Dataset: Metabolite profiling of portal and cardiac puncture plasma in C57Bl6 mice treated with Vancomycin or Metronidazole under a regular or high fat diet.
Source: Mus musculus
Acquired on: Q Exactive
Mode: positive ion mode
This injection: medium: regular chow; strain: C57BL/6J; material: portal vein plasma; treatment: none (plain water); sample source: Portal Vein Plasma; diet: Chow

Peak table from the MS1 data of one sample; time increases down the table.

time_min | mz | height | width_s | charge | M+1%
8.08 | 132.112 | 2.2e5 | 3 | - | -
8.08 | 546.350 | 2.2e5 | 3 | 1 | 27
8.08 | 120.002 | 5.8e5 | 4 | - | -
8.08 | 354.137 | 2.2e5 | 3 | - | -
8.08 | 135.976 | 1.9e5 | 4 | - | -
8.08 | 297.046 | 2.7e5 | 2 | - | -
8.09 | 152.067 | 3.1e5 | 2 | - | -
8.09 | 259.091 | 1.8e6 | 2 | 1 | 11
8.09 | 421.038 | 6.9e5 | 3 | 1 | 13
8.09 | 540.363 | 3.9e5 | 3 | 1 | 29
8.09 | 87.055 | 3.0e5 | 4 | - | -
8.09 | 368.992 | 2.8e5 | 6 | 1 | 15
8.09 | 478.060 | 2.1e5 | 3 | 1 | 31
8.10 | 233.075 | 3.9e5 | 11 | - | -
8.10 | 389.970 | 3.4e5 | 6 | 1 | 14
8.10 | 427.300 | 2.7e5 | 5 | 2 | 50
8.10 | 758.562 | 2.4e5 | 5 | 1 | 49
8.10 | 84.080 | 2.0e5 | 2 | - | -
8.10 | 302.157 | 1.8e5 | 3 | - | -
8.10 | 171.185 | 9.6e5 | 17 | - | -
8.10 | 171.148 | 9.0e5 | 24 | - | -
8.10 | 175.082 | 8.0e5 | 2 | 1 | 6
8.10 | 391.064 | 2.4e5 | 6 | - | -
8.10 | 256.095 | 2.1e5 | 4 | - | -
8.10 | 214.084 | 2.1e5 | 2 | - | -
8.11 | 76.075 | 2.8e6 | 1 | - | -
8.11 | 383.962 | 5.7e5 | 6 | 1 | 14
8.11 | 90.054 | 1.8e6 | 2 | 1 | 3
8.11 | 241.114 | 2.6e5 | 3 | 1 | 10
8.11 | 176.091 | 2.3e5 | 2 | - | -
8.12 | 302.017 | 8.0e5 | 6 | - | -
8.12 | 257.088 | 4.3e5 | 3 | 1 | 11
8.12 | 219.132 | 2.9e5 | 3 | - | -
8.12 | 367.988 | 2.1e6 | 6 | - | -
8.12 | 344.011 | 1.3e6 | 6 | - | -
8.12 | 496.301 | 4.1e5 | 9 | 2 | 53
8.12 | 323.999 | 2.0e5 | 7 | 1 | 16
8.13 | 345.136 | 9.1e5 | 4 | - | -
8.14 | 130.049 | 2.7e6 | 1 | - | -
8.14 | 90.054 | 1.0e6 | 2 | - | -
8.15 | 84.044 | 4.1e5 | 1 | - | -
8.16 | 102.127 | 2.1e6 | 5 | - | -
8.16 | 110.026 | 6.7e5 | 3 | - | -
8.17 | 509.309 | 2.0e5 | 5 | - | -
8.18 | 272.206 | 2.7e5 | 5 | - | -
8.18 | 203.113 | 2.0e5 | 4 | - | -
8.19 | 492.075 | 1.0e6 | 4 | 1 | 22
8.19 | 244.585 | 7.0e5 | 3 | 2 | 26
8.19 | 168.005 | 5.3e5 | 4 | - | -
8.19 | 153.034 | 2.1e5 | 3 | - | -
8.19 | 167.021 | 1.8e6 | 4 | - | -
8.19 | 488.164 | 7.7e5 | 4 | 1 | 33
8.19 | 171.075 | 7.5e5 | 3 | - | -
8.19 | 127.049 | 4.9e5 | 3 | - | -
8.19 | 186.028 | 2.4e5 | 3 | - | -
8.20 | 207.013 | 9.5e5 | 5 | 1 | 10
8.20 | 514.057 | 2.4e5 | 5 | - | -
8.20 | 100.111 | 2.3e5 | 23 | - | -
8.20 | 84.044 | 2.1e6 | 3 | 1 | 5
8.20 | 101.070 | 1.4e6 | 4 | - | -
8.20 | 148.073 | 1.3e6 | 3 | 1 | 4
8.20 | 315.125 | 7.6e5 | 4 | - | -
8.20 | 219.096 | 6.6e5 | 4 | - | -
8.20 | 170.055 | 3.8e5 | 4 | - | -
8.20 | 526.120 | 3.6e5 | 3 | - | -
8.20 | 144.981 | 2.5e5 | 28 | - | -
8.20 | 100.075 | 2.4e5 | 27 | - | -
8.20 | 638.142 | 2.3e5 | 2 | - | -
8.20 | 102.054 | 2.2e5 | 6 | - | -
8.20 | 199.047 | 2.0e5 | 3 | - | -
8.20 | 191.039 | 2.1e6 | 5 | 1 | 6
8.20 | 183.073 | 4.6e5 | 4 | - | -
8.21 | 337.107 | 2.9e5 | 4 | - | -
8.21 | 164.091 | 2.8e5 | 7 | - | -
8.21 | 222.987 | 2.7e5 | 3 | - | -
8.21 | 359.088 | 2.4e5 | 4 | - | -
8.22 | 132.101 | 8.8e5 | 5 | - | -
8.22 | 195.122 | 6.4e5 | 26 | - | -
8.22 | 198.184 | 4.1e5 | 34 | - | -
8.23 | 161.091 | 1.2e6 | 4 | - | -
8.23 | 203.138 | 8.7e5 | 3 | 1 | 13
8.23 | 141.958 | 3.5e5 | 14 | - | -
8.23 | 550.287 | 3.1e5 | 4 | - | -
8.23 | 461.069 | 2.4e5 | 2 | - | -
8.23 | 123.080 | 2.2e5 | 6 | - | -
8.23 | 144.065 | 1.9e5 | 5 | - | -
8.23 | 114.066 | 1.9e5 | 4 | - | -
8.24 | 247.165 | 1.1e6 | 9 | - | -
8.24 | 534.313 | 7.5e5 | 4 | 1 | 27
8.24 | 160.033 | 5.2e5 | 3 | - | -
8.24 | 124.086 | 1.9e5 | 10 | - | -
8.25 | 240.100 | 1.5e6 | 3 | 1 | 16
8.25 | 159.075 | 2.4e5 | 6 | - | -
8.25 | 138.052 | 6.4e5 | 3 | 1 | 5
8.26 | 151.096 | 3.8e5 | 26 | - | -
8.26 | 146.117 | 3.4e5 | 4 | - | -
8.26 | 512.332 | 2.5e6 | 4 | 1 | 30
8.26 | 360.135 | 1.4e6 | 3 | 1 | 18
8.26 | 182.984 | 6.4e5 | 15 | - | -
8.26 | 276.178 | 2.7e5 | 4 | 1 | 13
8.27 | 220.018 | 1.4e6 | 6 | - | -
8.27 | 301.119 | 3.6e5 | 3 | 1 | 18
8.27 | 217.128 | 1.1e6 | 3 | 1 | 8
8.27 | 222.015 | 5.4e5 | 4 | - | -
8.27 | 518.816 | 3.5e5 | 6 | 1 | 18
8.27 | 202.052 | 2.9e5 | 4 | - | -
8.27 | 172.058 | 2.8e5 | 3 | - | -
8.28 | 169.031 | 3.0e6 | 3 | 1 | 10
8.28 | 210.057 | 1.0e6 | 3 | 1 | 10
8.28 | 227.083 | 9.3e5 | 2 | 1 | 11
8.28 | 121.064 | 6.6e5 | 3 | - | -
8.28 | 118.064 | 2.7e5 | 11 | - | -
8.28 | 230.021 | 3.0e5 | 3 | - | -
8.28 | 187.057 | 2.6e5 | 2 | - | -
8.28 | 371.106 | 2.4e5 | 2 | 1 | 32
8.28 | 100.111 | 2.1e5 | 4 | - | -
8.29 | 130.085 | 7.0e5 | 3 | - | -
8.29 | 191.101 | 3.7e5 | 3 | - | -
8.29 | 218.047 | 2.9e5 | 4 | - | -
8.29 | 168.047 | 2.5e5 | 3 | - | -
8.29 | 174.148 | 1.9e5 | 3 | - | -
8.31 | 392.254 | 1.7e6 | 2 | 1 | 27
8.31 | 148.113 | 2.3e5 | 7 | - | -
8.33 | 207.205 | 3.0e6 | 2 | 1 | 15
8.33 | 243.182 | 1.5e6 | 4 | 1 | 15
8.34 | 159.938 | 1.9e5 | 3 | - | -
8.36 | 199.156 | 2.1e5 | 2 | - | -
8.37 | 116.106 | 3.5e5 | 3 | - | -
8.37 | 104.111 | 2.2e6 | 5 | - | -
8.37 | 365.114 | 4.0e5 | 5 | - | -
8.37 | 175.107 | 2.1e5 | 5 | - | -
8.37 | 76.075 | 1.9e5 | 4 | - | -
8.38 | 100.111 | 2.3e5 | 4 | - | -
8.39 | 385.289 | 4.7e5 | 4 | 1 | 25
8.40 | 540.327 | 1.0e6 | 6 | 2 | 60
8.40 | 357.294 | 3.6e5 | 3 | - | -
8.40 | 111.020 | 7.5e5 | 1 | - | -
8.40 | 131.533 | 6.0e5 | 1 | - | -
8.40 | 276.142 | 5.8e5 | 4 | 1 | 13
8.40 | 132.530 | 3.4e5 | 1 | - | -
8.40 | 112.017 | 3.3e5 | 2 | - | -
8.40 | 182.114 | 1.9e5 | 2 | - | -
8.41 | 145.169 | 3.2e5 | 33 | - | -
8.41 | 141.983 | 2.8e5 | 9 | - | -
8.41 | 161.129 | 5.6e5 | 4 | - | -
8.41 | 297.142 | 3.5e5 | 4 | 1 | 12
8.42 | 163.122 | 3.0e5 | 4 | - | -
8.42 | 171.035 | 2.3e5 | 8 | - | -
8.42 | 750.415 | 2.1e5 | 2 | - | -
8.43 | 133.073 | 2.8e6 | 2 | - | -
8.43 | 375.713 | 1.1e6 | 4 | 2 | 33
8.43 | 172.030 | 3.8e5 | 8 | - | -
8.43 | 286.129 | 9.2e5 | 4 | - | -
8.43 | 145.954 | 4.2e5 | 10 | - | -
8.44 | 547.264 | 8.6e5 | 4 | - | -
8.44 | 275.026 | 2.3e5 | 2 | - | -
8.45 | 139.987 | 6.5e5 | 10 | - | -
8.45 | 152.021 | 3.1e5 | 5 | - | -
8.45 | 115.122 | 2.4e5 | 20 | - | -
8.45 | 90.054 | 2.1e6 | 5 | - | -
8.45 | 186.980 | 1.7e6 | 11 | 1 | 7
8.45 | 114.066 | 6.9e5 | 6 | - | -
8.45 | 234.000 | 4.2e5 | 4 | - | -
8.45 | 525.282 | 3.8e5 | 3 | - | -
8.45 | 432.168 | 2.8e5 | 3 | - | -
8.45 | 142.990 | 2.7e5 | 5 | - | -
8.45 | 438.176 | 2.4e5 | 3 | - | -
8.46 | 678.330 | 6.8e5 | 3 | 1 | 24
8.46 | 301.100 | 3.3e5 | 4 | - | -
8.46 | 307.108 | 3.2e5 | 4 | - | -
8.46 | 548.266 | 2.0e5 | 4 | - | -
8.46 | 334.183 | 2.0e5 | 5 | - | -
8.46 | 235.996 | 1.9e5 | 2 | - | -
8.46 | 205.081 | 4.4e5 | 4 | - | -
8.46 | 172.058 | 3.3e5 | 4 | 2 | 32
8.46 | 496.337 | 2.8e5 | 13 | - | -
8.47 | 264.141 | 3.4e5 | 4 | - | -
8.47 | 180.571 | 4.9e5 | 4 | - | -
8.47 | 228.006 | 3.1e5 | 11 | - | -
8.47 | 188.977 | 2.4e5 | 10 | - | -
8.47 | 155.055 | 2.0e5 | 5 | - | -
8.48 | 171.185 | 9.9e5 | 122 | 1 | 13
8.48 | 143.958 | 5.9e5 | 11 | - | -
8.48 | 161.969 | 2.8e5 | 11 | - | -
8.48 | 114.091 | 1.9e5 | 19 | - | -
8.49 | 140.995 | 7.3e5 | 11 | - | -
8.49 | 190.118 | 4.5e5 | 4 | - | -
8.49 | 123.080 | 3.2e5 | 14 | - | -
8.49 | 518.315 | 2.0e5 | 5 | - | -
8.49 | 257.201 | 8.6e5 | 4 | 2 | 21
8.49 | 491.204 | 5.2e5 | 3 | 1 | 22
8.50 | 360.135 | 3.0e6 | 5 | 1 | 19
8.50 | 226.011 | 6.7e5 | 11 | - | -
8.50 | 139.122 | 4.6e5 | 43 | - | -
8.50 | 189.122 | 1.4e6 | 4 | - | -
8.51 | 563.342 | 3.6e5 | 6 | - | -
8.51 | 329.152 | 2.8e5 | 2 | 1 | 13
8.52 | 118.085 | 4.1e5 | 10 | - | -
8.52 | 220.065 | 2.7e5 | 4 | - | -
8.52 | 177.099 | 2.1e5 | 3 | - | -
